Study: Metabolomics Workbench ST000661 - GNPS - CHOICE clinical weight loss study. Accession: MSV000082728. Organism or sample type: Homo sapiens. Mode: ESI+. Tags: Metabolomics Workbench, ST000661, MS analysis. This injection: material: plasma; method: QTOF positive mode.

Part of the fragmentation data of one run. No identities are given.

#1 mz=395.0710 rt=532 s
98.9397 (39)
140.9855 (121)
195.0333 (40)
201.0431 (999)
219.0499 (32)
232.9778 (98)
233.9887 (44)
293.0084 (55)
294.0081 (116)
353.0607 (27)
395.0737 (708)

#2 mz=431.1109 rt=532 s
116.9684 (180)
134.9798 (43)
152.9896 (19)
195.0359 (739)
237.0832 (999)
371.0533 (25)
431.1095 (97)

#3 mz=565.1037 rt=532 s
116.9680 (47)
161.0320 (13)
195.0357 (310)
268.9498 (27)
295.0025 (12)
310.9974 (70)
329.0067 (156)
353.0434 (30)
371.0539 (999)
371.7234 (11)

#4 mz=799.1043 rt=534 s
217.0176 (579)
393.0335 (30)
411.0471 (999)
587.0535 (109)
605.0726 (340)
781.0891 (49)
799.1047 (123)

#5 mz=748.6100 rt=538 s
184.0741 (92)
185.0752 (63)
206.9959 (43)
369.3517 (29)
432.3471 (168)
461.2996 (114)
713.5667 (20)
730.5823 (133)
731.5869 (41)
748.6078 (999)

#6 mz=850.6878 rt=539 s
184.0746 (311)
185.0662 (44)
217.0161 (139)
295.0661 (107)
547.3488 (62)
551.4209 (44)
656.6343 (999)
656.6633 (95)
785.4434 (52)
791.5929 (131)
799.6569 (114)
815.6657 (286)
815.6903 (93)
833.6749 (40)

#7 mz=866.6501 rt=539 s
184.0775 (56)
217.0176 (41)
584.5105 (13)
654.6155 (21)
672.6221 (999)
749.5016 (29)
781.5581 (140)
806.5826 (30)
808.5682 (33)
808.6523 (15)
866.6396 (399)

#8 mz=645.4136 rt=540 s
195.0341 (60)
348.8680 (183)
450.9857 (274)
524.9802 (394)
584.9410 (238)
585.1235 (59)
626.9925 (999)

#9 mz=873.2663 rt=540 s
59.0647 (45)
59.0707 (30)
184.0703 (24)
355.0724 (56)
870.4958 (52)
873.2654 (999)

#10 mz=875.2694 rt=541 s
59.0627 (137)
486.9479 (55)
486.9790 (193)
658.9798 (32)
681.0082 (571)
875.2579 (999)

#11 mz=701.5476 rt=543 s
178.9994 (20)
184.0723 (136)
195.0343 (23)
311.2935 (35)
333.2113 (102)
431.2730 (10)
581.5265 (24)
581.5386 (107)
603.5185 (113)
603.5458 (24)
641.3475 (37)
699.3201 (52)
701.5439 (999)

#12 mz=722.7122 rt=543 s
59.0641 (128)
184.0764 (12)
264.2667 (5)
278.2844 (18)
369.3562 (14)
452.2214 (8)
579.5297 (6)
646.6313 (20)
646.6505 (19)
664.6565 (10)
704.6796 (8)
705.5253 (6)
720.4161 (11)
722.7108 (999)

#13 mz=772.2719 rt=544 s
147.0637 (61)
184.0763 (76)
207.0298 (72)
221.0828 (543)
281.0598 (364)
295.1040 (326)
295.1149 (57)
369.1157 (353)
400.9976 (33)
443.1296 (282)
712.3233 (134)
754.6985 (138)
772.2713 (999)

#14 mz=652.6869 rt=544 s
266.2841 (76)
268.3015 (26)
284.2940 (178)
302.3077 (45)
368.3899 (68)
616.6373 (68)
616.6984 (13)
634.6481 (999)
635.2139 (17)

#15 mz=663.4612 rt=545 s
217.0182 (9)
383.1555 (24)
439.1943 (22)
439.2158 (24)
495.2638 (350)
551.3297 (317)
551.3641 (47)
607.3561 (15)
607.3912 (260)
607.4205 (129)
634.6469 (8)
663.4534 (999)

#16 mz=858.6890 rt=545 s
116.9682 (87)
184.0724 (373)
195.0352 (999)
196.0398 (28)
646.6500 (46)
763.5120 (60)
763.5244 (63)
775.5319 (20)
793.5551 (32)
817.4826 (16)
822.4326 (14)
828.6505 (47)

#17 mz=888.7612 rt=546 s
259.2077 (47)
571.4642 (61)
573.4893 (71)
575.5005 (71)
577.5071 (84)
589.4813 (70)
590.4877 (186)
591.4871 (101)
597.4885 (154)
686.6522 (44)
853.7290 (999)
853.7863 (95)
871.7145 (73)
888.7603 (975)

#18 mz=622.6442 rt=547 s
195.0367 (34)
225.0926 (7)
268.2996 (163)
268.3168 (25)
286.3021 (9)
286.3159 (31)
354.3701 (123)
510.4045 (11)
604.6395 (351)
622.6457 (999)

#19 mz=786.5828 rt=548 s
165.0909 (24)
184.0732 (92)
358.2165 (240)
369.3509 (6)
784.1131 (7)
786.5916 (999)

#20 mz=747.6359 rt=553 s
59.0644 (128)
184.0711 (11)
343.2165 (13)
369.3548 (5)
369.3764 (11)
553.3809 (7)
687.5688 (49)
688.5671 (26)
689.5759 (19)
711.5700 (8)
747.6350 (999)

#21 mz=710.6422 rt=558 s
341.2042 (72)
341.2232 (72)
342.2107 (73)
369.3531 (415)
426.4008 (27)
437.3519 (109)
551.4955 (159)
551.5153 (31)
595.5091 (128)
687.5764 (149)
710.6497 (999)

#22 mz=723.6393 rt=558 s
59.0628 (149)
99.1361 (7)
424.3846 (8)
438.2409 (8)
495.2544 (64)
540.5063 (26)
551.3257 (53)
580.5663 (9)
591.3699 (61)
607.3827 (18)
607.4020 (46)
663.4532 (217)
721.3710 (40)
723.6374 (999)

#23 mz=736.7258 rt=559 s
59.0648 (98)
179.0022 (142)
370.3510 (65)
431.2845 (381)
437.3654 (131)
463.3716 (80)
549.4913 (231)
577.5185 (226)
683.5520 (99)
701.5697 (335)
701.5945 (281)
718.6096 (144)
719.5878 (234)
736.7267 (999)

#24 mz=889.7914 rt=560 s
575.5107 (107)
576.4977 (140)
576.5166 (97)
589.4827 (485)
590.4829 (999)
591.4999 (430)
592.4986 (709)
601.5175 (330)
602.5219 (568)
615.4930 (132)
616.5012 (305)
617.5012 (103)
618.5142 (61)
872.7419 (458)

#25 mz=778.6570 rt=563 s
193.0184 (64)
221.0481 (225)
237.0432 (30)
461.2916 (48)
473.3308 (302)
489.3229 (37)
491.3408 (25)
584.5388 (26)
713.5750 (26)
725.6127 (148)
741.2517 (25)
743.6195 (999)
761.6251 (100)
778.6566 (569)

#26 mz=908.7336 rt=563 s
337.2732 (27)
573.4880 (48)
587.4572 (39)
597.4856 (355)
599.4989 (330)
601.5164 (104)
623.4984 (20)
714.6541 (27)
714.6797 (21)
847.7133 (17)
873.6827 (34)
873.7166 (19)
891.6976 (185)
908.7294 (999)

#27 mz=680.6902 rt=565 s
277.2135 (45)
284.2969 (33)
295.2245 (66)
312.3259 (53)
369.3510 (365)
495.2631 (103)
607.3922 (88)
644.6902 (26)
662.6778 (569)
663.4111 (35)
663.4476 (289)
663.5745 (185)
666.4355 (27)
680.6925 (999)

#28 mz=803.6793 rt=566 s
184.0746 (56)
221.0475 (195)
237.0378 (49)
431.2814 (49)
461.2933 (46)
473.3258 (263)
523.5333 (51)
701.5755 (100)
725.6085 (116)
743.4571 (76)
743.6177 (874)
785.6664 (560)
785.7449 (58)
803.6785 (999)

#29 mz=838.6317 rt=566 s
493.4235 (65)
517.4221 (74)
521.2610 (56)
541.4222 (128)
565.4783 (47)
597.4780 (66)
599.5030 (297)
601.5198 (94)
623.5012 (61)
761.5000 (391)
773.5406 (304)
791.5534 (219)
821.6581 (100)
838.6263 (999)

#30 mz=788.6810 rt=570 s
184.0730 (183)
185.0776 (23)
467.4074 (36)
489.3914 (39)
491.4095 (67)
515.4039 (80)
517.4312 (30)
545.4593 (21)
573.4855 (32)
575.5016 (227)
577.5149 (146)
603.5333 (19)
771.6412 (46)
788.6712 (999)

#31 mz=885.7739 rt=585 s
59.0640 (46)
545.4579 (24)
569.4478 (37)
574.4997 (61)
575.4954 (95)
577.5263 (25)
588.4626 (25)
597.4769 (50)
599.4981 (50)
600.5036 (25)
825.4636 (44)
847.6788 (601)
868.7059 (196)
885.7755 (999)

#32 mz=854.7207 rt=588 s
184.0749 (24)
285.2202 (10)
339.2907 (18)
533.4573 (32)
557.4470 (52)
569.4598 (29)
597.4934 (37)
599.5012 (145)
599.5213 (58)
601.5206 (61)
623.4926 (10)
836.8056 (17)
837.7028 (93)
854.7161 (999)

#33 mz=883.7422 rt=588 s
59.0652 (29)
263.2393 (35)
571.4725 (230)
573.4878 (228)
573.5356 (31)
589.5117 (50)
595.4740 (27)
597.4835 (193)
599.5031 (60)
689.5786 (34)
851.7076 (40)
868.7252 (20)
868.7763 (45)
883.7420 (999)

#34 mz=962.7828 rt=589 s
615.4901 (41)
617.5042 (18)
625.5110 (24)
647.5036 (55)
649.5167 (167)
651.5343 (417)
663.5131 (16)
858.7074 (21)
876.6808 (25)
902.6926 (16)
927.7951 (32)
945.7464 (83)
945.7817 (31)
962.7787 (999)

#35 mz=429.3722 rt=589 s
149.0951 (33)
163.1124 (70)
165.0913 (236)
165.1075 (34)
177.0887 (39)
191.1092 (54)
195.0369 (53)
205.1202 (36)
219.1385 (51)
235.0665 (40)
317.2435 (31)
371.0514 (117)
401.3460 (46)
429.3730 (999)

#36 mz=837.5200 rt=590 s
184.0705 (31)
445.4812 (49)
652.6040 (79)
837.5159 (999)

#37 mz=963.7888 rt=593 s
602.5306 (11)
650.5322 (33)
651.5284 (22)
652.5264 (58)
652.5576 (22)
671.5248 (23)
859.7043 (19)
903.5576 (20)
903.6234 (46)
903.6636 (20)
928.7800 (40)
946.7280 (33)
946.7757 (33)
963.7921 (999)

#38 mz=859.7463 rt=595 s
59.0635 (47)
195.0353 (34)
337.2707 (32)
560.4728 (37)
561.4868 (42)
562.4956 (26)
599.4935 (24)
600.5007 (24)
601.5189 (116)
602.5222 (34)
603.5173 (65)
842.6956 (40)
842.7442 (51)
859.7432 (999)

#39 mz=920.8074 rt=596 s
337.2725 (121)
573.4866 (427)
574.4897 (126)
575.4918 (109)
597.4843 (183)
599.5015 (996)
601.5193 (186)
623.5007 (999)
625.5169 (312)
647.4928 (58)
649.5177 (342)
885.7303 (77)
903.7386 (878)
917.8585 (66)

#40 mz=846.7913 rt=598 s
546.4578 (155)
547.4667 (392)
548.4739 (812)
549.4786 (999)
550.4877 (369)
551.4914 (382)
572.4747 (303)
573.4785 (497)
574.4896 (447)
575.4919 (620)
600.5050 (404)
601.5084 (621)
603.5234 (134)
829.7170 (679)

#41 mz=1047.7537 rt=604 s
116.9694 (59)
134.9839 (11)
168.9830 (13)
195.0364 (895)
877.7462 (43)
888.5110 (10)
901.7275 (64)
902.7035 (10)
903.7315 (29)
925.7131 (10)
952.7554 (17)
1044.4894 (11)
1047.7400 (999)

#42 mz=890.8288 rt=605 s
575.5002 (471)
577.5173 (812)
591.5012 (81)
603.5345 (999)
608.5961 (29)
609.4819 (24)
610.4869 (37)
617.5166 (54)
622.4914 (55)
872.8350 (30)
873.7387 (30)
873.7635 (53)
887.8962 (23)
887.9548 (25)

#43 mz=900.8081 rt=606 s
59.0649 (291)
577.5057 (248)
599.5016 (677)
600.4797 (186)
600.5148 (273)
601.5083 (819)
602.5071 (785)
603.5175 (998)
603.5433 (316)
604.5206 (407)
605.5236 (221)
607.5166 (187)
627.4403 (203)
883.7551 (999)

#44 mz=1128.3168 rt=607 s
221.0856 (24)
281.0498 (35)
295.1019 (22)
355.0685 (84)
429.0877 (105)
503.1071 (33)
599.4920 (24)
601.5154 (283)
625.5180 (35)
647.5002 (83)
649.5208 (100)
946.7822 (40)
1111.3068 (25)
1128.3121 (999)

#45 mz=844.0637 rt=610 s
184.0741 (72)
238.2488 (245)
561.5730 (502)
563.3946 (377)
573.4924 (254)
575.4974 (508)
586.5871 (385)
631.9955 (999)
825.9966 (305)
829.7123 (458)

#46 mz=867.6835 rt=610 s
149.1324 (6)
236.2542 (11)
262.2606 (30)
264.2740 (34)
571.4661 (47)
573.4834 (30)
585.5871 (25)
587.5920 (28)
597.4758 (11)
610.5907 (23)
611.5959 (55)
623.5027 (40)
851.7117 (548)
867.6878 (999)

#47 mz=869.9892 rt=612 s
264.2641 (323)
265.2733 (565)
266.2726 (198)
267.2772 (108)
509.4628 (50)
535.4646 (51)
549.4767 (52)
563.5024 (419)
587.5905 (268)
588.5962 (999)
588.6257 (161)
589.6021 (831)
599.5004 (54)
612.6007 (219)

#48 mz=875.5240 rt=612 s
574.4916 (107)
575.4999 (386)
576.5055 (852)
577.5092 (999)
578.5126 (394)
579.5255 (109)
599.5010 (107)
600.5057 (538)
601.5092 (691)
602.5146 (249)
603.5258 (104)
839.7366 (53)
857.7499 (399)
858.7551 (196)

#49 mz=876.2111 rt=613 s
574.4881 (69)
575.4943 (288)
576.5034 (661)
577.5085 (999)
578.5129 (832)
579.5242 (100)
580.5299 (63)
599.5002 (61)
600.5038 (355)
601.5090 (642)
602.5127 (643)
603.5222 (100)
604.5269 (84)
858.7512 (571)

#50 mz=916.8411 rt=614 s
262.2528 (36)
263.2345 (42)
264.2674 (62)
265.2513 (36)
575.5018 (72)
599.4998 (330)
601.5147 (422)
603.5318 (291)
605.5475 (999)
612.6053 (115)
615.4999 (32)
881.7538 (90)
898.8609 (65)
899.7694 (150)

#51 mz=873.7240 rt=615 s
261.2221 (52)
573.4871 (236)
574.4901 (438)
575.5028 (576)
576.5060 (999)
577.5181 (265)
578.5212 (471)
599.5022 (453)
600.5060 (942)
601.5187 (107)
602.5213 (227)
838.7323 (86)
856.7448 (558)
870.9991 (44)

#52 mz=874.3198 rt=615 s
261.2212 (50)
573.4884 (235)
574.4911 (416)
575.5030 (532)
576.5056 (999)
577.5158 (246)
578.5225 (419)
599.5001 (347)
600.5056 (894)
601.5135 (98)
602.5199 (228)
838.7368 (57)
856.7424 (449)
857.7537 (43)

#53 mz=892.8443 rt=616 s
262.2530 (102)
264.2685 (84)
576.5037 (12)
577.5164 (97)
611.4807 (12)
612.5032 (11)
612.6084 (177)
624.4981 (12)
636.6340 (11)
827.6715 (16)
857.7291 (16)
874.8443 (11)
889.9235 (20)
892.8456 (999)

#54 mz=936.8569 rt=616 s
589.5177 (182)
601.5173 (85)
603.5339 (163)
615.5336 (138)
632.6406 (93)
637.5189 (196)
639.5351 (154)
645.4850 (73)
649.5182 (144)
651.5342 (92)
671.4955 (91)
878.7233 (109)
919.7716 (258)
927.7360 (999)

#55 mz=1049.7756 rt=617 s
116.9703 (56)
116.9827 (11)
195.0369 (999)
195.0579 (21)
877.7268 (30)
891.7490 (60)
903.7413 (67)
904.7575 (30)
954.7566 (46)
1046.6990 (32)
1049.7676 (736)

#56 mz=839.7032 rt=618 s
121.1002 (11)
123.1191 (19)
211.2067 (12)
239.2370 (58)
265.2557 (12)
313.2802 (41)
523.4722 (471)
547.7308 (14)
549.4846 (999)
551.5040 (320)
577.5157 (481)
583.4785 (22)
762.5046 (42)
839.7069 (495)

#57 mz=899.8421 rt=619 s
287.2370 (95)
575.5024 (164)
576.5049 (277)
577.5173 (567)
578.5208 (999)
599.5016 (324)
600.5052 (662)
601.5177 (292)
602.5211 (576)
603.5322 (143)
604.5364 (291)
625.5172 (253)
626.5211 (531)
882.7596 (704)

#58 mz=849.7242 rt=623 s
239.2367 (17)
263.2367 (17)
313.2745 (17)
549.4872 (120)
550.4904 (211)
551.5026 (282)
552.5053 (508)
575.5024 (510)
576.5060 (999)
577.5181 (88)
578.5205 (173)
604.5372 (33)
832.7403 (29)
847.0791 (14)

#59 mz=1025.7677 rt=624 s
195.0356 (444)
313.2542 (91)
577.5263 (525)
601.5185 (190)
603.5211 (621)
603.5486 (169)
603.5793 (127)
629.5446 (388)
651.5255 (88)
651.5466 (386)
653.5523 (330)
677.5395 (134)
880.7318 (153)
1025.7539 (999)

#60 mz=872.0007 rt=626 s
95.0966 (135)
236.2360 (213)
237.2409 (107)
264.2726 (282)
265.2718 (226)
340.3786 (192)
574.4926 (999)
600.4985 (255)
601.5162 (256)
614.6219 (516)
615.6188 (258)
853.7740 (203)
868.7457 (249)
868.7681 (395)

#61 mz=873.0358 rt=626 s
261.2198 (43)
551.4978 (63)
573.4807 (187)
575.5027 (999)
577.5222 (163)
590.5781 (71)
599.4997 (560)
599.5427 (46)
601.5193 (311)
602.5103 (57)
603.5217 (66)
616.6097 (42)
837.7383 (53)
855.7397 (304)

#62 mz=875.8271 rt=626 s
263.2374 (46)
265.2528 (28)
313.2738 (26)
575.5024 (588)
576.5056 (833)
577.5171 (566)
578.5206 (817)
601.5179 (603)
602.5217 (999)
603.5339 (58)
604.5358 (118)
840.7485 (43)
858.7612 (238)
873.0057 (49)

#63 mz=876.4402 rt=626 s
263.2366 (43)
264.2407 (26)
265.2522 (28)
575.5032 (535)
576.5054 (910)
577.5162 (615)
578.5202 (873)
579.5250 (87)
601.5181 (515)
602.5208 (999)
603.5273 (150)
604.5377 (105)
858.7610 (148)
859.7641 (48)

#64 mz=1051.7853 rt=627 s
195.0359 (353)
247.2413 (53)
263.2359 (94)
265.2524 (113)
339.2851 (86)
575.4996 (133)
577.5178 (241)
599.4991 (566)
601.5159 (999)
603.5296 (955)
627.5328 (316)
865.7553 (71)
883.7709 (179)
1051.7803 (251)

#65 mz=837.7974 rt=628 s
537.4865 (378)
538.4894 (693)
549.4844 (44)
550.4899 (94)
551.5018 (104)
552.5052 (203)
563.5013 (491)
564.5048 (999)
565.5140 (18)
566.5217 (61)
577.5176 (285)
578.5191 (627)
592.5354 (44)
820.7400 (28)

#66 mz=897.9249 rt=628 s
264.2648 (111)
265.2713 (199)
563.5018 (999)
565.5131 (141)
565.5267 (110)
575.5019 (311)
577.5159 (565)
589.5180 (648)
599.5029 (80)
600.4985 (93)
601.5256 (87)
603.5331 (476)
616.6257 (122)
617.6238 (127)

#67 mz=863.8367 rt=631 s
563.5020 (492)
564.5051 (999)
565.5171 (262)
566.5214 (473)
575.5007 (255)
576.5045 (601)
577.5153 (216)
578.5205 (539)
589.5179 (436)
590.5204 (935)
592.5334 (103)
603.5340 (138)
604.5377 (337)
846.7698 (71)

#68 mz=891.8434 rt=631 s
59.0638 (224)
576.5057 (102)
590.5207 (496)
591.5234 (999)
592.5316 (960)
593.5422 (665)
594.5442 (484)
602.5214 (373)
603.5243 (605)
604.5278 (589)
605.5391 (152)
606.5436 (126)
617.5395 (104)
874.7855 (228)

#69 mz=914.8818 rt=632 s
587.4986 (47)
589.5169 (115)
591.5354 (66)
601.5150 (813)
603.5335 (114)
615.5321 (999)
617.5467 (824)
627.5339 (123)
629.5474 (69)
632.6329 (162)
634.6475 (131)
641.5414 (57)
896.8723 (150)
897.7877 (276)

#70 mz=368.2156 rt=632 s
137.1361 (297)
147.1158 (999)
161.1405 (483)
165.1615 (489)
193.1978 (352)
195.0343 (531)
203.1868 (542)

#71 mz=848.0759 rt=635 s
223.0463 (91)
548.4769 (142)
549.4800 (214)
550.5042 (999)
574.4968 (146)
576.5068 (779)
577.5234 (512)
829.7272 (175)
830.7239 (263)

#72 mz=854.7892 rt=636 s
184.0750 (24)
551.5083 (60)
552.4987 (60)
553.5056 (152)
554.5096 (120)
554.5331 (20)
555.5162 (91)
578.5167 (127)
579.5230 (185)
579.5510 (31)
580.5281 (389)
581.5292 (163)
696.5585 (32)
854.8019 (999)

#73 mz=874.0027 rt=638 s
265.2664 (124)
573.4854 (132)
574.4896 (463)
575.5002 (913)
576.5048 (999)
578.5236 (235)
591.5372 (632)
599.4965 (135)
600.5051 (935)
602.5234 (113)
603.5300 (480)
671.5765 (203)
856.7394 (589)
856.7640 (279)

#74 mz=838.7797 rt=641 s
184.0747 (27)
239.2343 (19)
537.4842 (178)
551.4991 (251)
551.5433 (29)
565.5201 (584)
579.5278 (158)
579.5676 (18)
593.5552 (54)
761.4922 (142)
773.5376 (74)
791.5430 (55)
803.5618 (14)
838.7792 (999)

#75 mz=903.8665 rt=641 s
575.4993 (32)
576.5037 (49)
577.5148 (26)
578.5195 (42)
601.5178 (222)
602.5218 (436)
603.5322 (472)
604.5359 (999)
605.5473 (224)
606.5504 (403)
629.5455 (37)
630.5507 (83)
868.7780 (27)
886.7912 (114)

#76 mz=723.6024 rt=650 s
355.2630 (65)
591.3786 (20)
663.4732 (103)
663.5041 (21)
723.5987 (999)

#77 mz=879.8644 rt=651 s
253.2521 (76)
327.2897 (31)
552.5026 (26)
577.5163 (396)
577.7055 (42)
578.5204 (748)
579.5326 (999)
580.3267 (21)
580.5370 (819)
580.9216 (41)
581.1195 (19)
605.5521 (329)
606.5527 (838)
862.7912 (32)

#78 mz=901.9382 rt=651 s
577.5143 (164)
578.5169 (398)
579.5217 (107)
580.5319 (203)
601.5112 (500)
602.5220 (999)
603.5310 (279)
604.5330 (424)
604.5653 (153)
606.5467 (281)
884.7521 (79)
884.7770 (79)
898.9999 (106)
901.9502 (133)

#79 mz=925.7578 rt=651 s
579.5200 (10)
625.5125 (70)
626.5149 (40)
627.5357 (50)
907.8718 (36)
909.7788 (714)
909.8072 (253)
922.8022 (24)
925.7548 (999)

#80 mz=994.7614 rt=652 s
579.5432 (439)
580.5282 (132)
602.5105 (134)
645.5935 (139)
647.6058 (371)
673.5951 (237)
695.6075 (535)
737.6889 (149)
738.6886 (681)
872.7789 (121)
909.7859 (509)
931.7733 (125)
934.5936 (167)
994.7563 (999)

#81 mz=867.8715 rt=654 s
253.2528 (22)
254.2563 (10)
578.6993 (24)
579.5335 (704)
580.5373 (999)
865.0636 (27)

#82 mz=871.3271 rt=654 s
253.2535 (55)
254.2564 (19)
327.2877 (14)
328.2940 (21)
577.6931 (22)
578.6537 (14)
578.6957 (15)
579.5339 (735)
580.5361 (999)
581.5447 (34)
582.5399 (44)
583.5386 (17)
601.5176 (47)
867.7760 (69)

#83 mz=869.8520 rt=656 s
579.5383 (131)
580.5375 (462)
581.5385 (999)
582.5449 (745)
866.9956 (44)
867.0526 (40)

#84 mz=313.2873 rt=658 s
91.0563 (390)
95.0886 (97)
109.1040 (62)
121.0288 (66)
123.1157 (66)
135.1198 (56)
147.1143 (44)
147.1361 (58)
149.0247 (536)
189.1690 (115)
205.0791 (51)
229.1936 (72)
243.2088 (93)
313.2903 (999)

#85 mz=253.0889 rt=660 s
59.0649 (421)
88.9390 (23)
114.9542 (36)
116.9691 (739)
134.9790 (62)
152.9895 (27)
195.0363 (999)
253.0889 (83)

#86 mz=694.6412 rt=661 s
161.1309 (14)
243.2070 (13)
253.2535 (10)
369.3504 (362)
407.2543 (19)
579.5308 (999)
677.5115 (11)
694.6471 (106)

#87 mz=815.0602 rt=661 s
232.9864 (22)
324.9067 (46)
340.8963 (16)
427.0112 (527)
445.0179 (30)
500.9174 (15)
516.9067 (32)
518.9275 (20)
603.0258 (973)
621.0377 (999)
621.1031 (17)
797.0557 (714)
797.1022 (16)
815.0645 (468)

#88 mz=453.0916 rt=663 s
217.0188 (386)
259.0646 (999)
259.0919 (47)
453.0951 (274)

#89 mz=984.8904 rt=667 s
575.5089 (9)
599.4996 (25)
601.5190 (115)
602.5269 (11)
603.5295 (17)
683.5928 (19)
684.6024 (12)
685.6086 (125)
687.6237 (185)
711.6226 (10)
899.7968 (10)
963.8270 (33)
967.8693 (56)
984.8875 (999)

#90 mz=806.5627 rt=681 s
184.0737 (131)
451.2221 (9)
601.5154 (5)
623.4969 (33)
721.4721 (101)
743.4567 (104)
747.4858 (38)
771.6602 (5)
806.5656 (999)

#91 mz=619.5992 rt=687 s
57.0736 (8)
71.0880 (6)
85.1048 (7)
195.0367 (11)
619.5995 (999)
